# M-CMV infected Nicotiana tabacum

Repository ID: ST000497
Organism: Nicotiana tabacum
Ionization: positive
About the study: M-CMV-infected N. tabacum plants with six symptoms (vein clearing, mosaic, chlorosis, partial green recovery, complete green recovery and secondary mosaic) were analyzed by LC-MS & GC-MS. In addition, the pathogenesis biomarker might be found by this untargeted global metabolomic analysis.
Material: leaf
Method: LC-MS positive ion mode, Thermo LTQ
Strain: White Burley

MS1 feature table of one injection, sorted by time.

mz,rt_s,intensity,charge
154.7,1,6.0e5,-
137.0,1,2.9e5,-
150.9,1,2.0e5,-
165.0,1,1.1e5,-
282.8,1,7.2e4,-
234.1,32,2.5e5,-
156.7,32,1.5e5,-
194.2,32,8.4e4,-
180.1,33,1.8e5,-
246.8,33,1.5e5,-
135.0,33,1.2e5,-
120.2,33,1.1e5,-
348.5,33,7.5e4,1
166.7,33,2.3e6,-
136.8,33,1.9e6,-
138.9,33,1.9e6,1
164.8,33,9.4e5,-
234.8,33,4.9e5,1
220.9,33,3.8e5,1
119.0,33,3.5e5,-
219.9,33,3.4e5,-
194.8,33,2.7e5,-
184.3,33,2.1e5,-
178.0,33,9.5e4,-
250.7,33,9.1e4,1
247.9,33,8.1e4,-
122.9,33,7.2e6,1
150.9,33,3.6e6,1
218.8,33,1.2e6,-
105.0,33,7.5e5,1
146.2,33,7.1e5,-
166.1,33,6.2e5,-
180.8,33,4.3e5,-
178.9,33,3.2e5,-
184.7,33,2.7e5,-
148.9,33,2.6e5,-
89.1,33,2.6e5,-
147.1,33,1.6e5,-
248.9,33,1.5e5,-
134.1,33,1.1e5,-
262.9,33,8.5e4,-
138.2,34,8.1e5,-
232.9,34,3.4e5,-
120.9,34,2.9e5,-
133.0,34,2.6e5,-
156.1,34,1.2e5,-
320.9,36,1.8e5,1
237.0,36,1.3e5,1
404.8,37,1.2e5,1
112.0,37,1.2e5,-
488.8,37,1.1e5,1
572.7,37,9.9e4,1
542.7,38,5.8e5,1
206.9,38,1.1e6,1
290.9,38,1.0e6,-
374.8,38,5.5e5,-
542.6,38,5.5e5,1
458.7,38,4.1e5,1
544.7,38,2.9e5,1
626.6,38,2.6e5,1
710.5,38,1.6e5,1
628.6,38,1.4e5,1
712.5,38,1.3e5,-
796.6,38,9.8e4,1
376.2,38,8.0e4,-
464.8,38,7.4e4,-
632.8,38,7.2e4,-
168.8,38,1.4e6,-
292.9,38,4.7e5,-
460.8,38,2.3e5,1
376.9,38,1.7e5,-
84.9,38,1.4e5,-
112.9,39,9.6e4,1
281.0,39,8.8e4,-
534.8,39,7.4e4,-
185.0,39,4.9e5,-
171.0,39,4.0e5,-
175.1,39,2.2e5,-
172.1,39,1.5e5,-
219.1,39,1.4e5,-
263.1,39,1.0e5,-
252.9,39,7.6e4,-
104.0,39,9.6e6,1
147.0,39,7.0e6,-
134.0,39,1.8e6,1
225.2,39,1.2e6,1
133.1,39,9.5e5,-
90.0,39,7.1e5,-
184.1,39,1.4e5,-
304.3,39,1.0e5,-
292.2,39,7.3e4,-
320.9,40,1.6e5,-
170.0,41,6.5e5,-
120.0,41,3.9e5,1
357.1,41,3.8e5,1
202.0,41,2.6e5,-
204.2,41,2.4e5,-
188.0,41,2.2e5,1
339.2,41,2.1e5,1
375.0,41,2.1e5,1
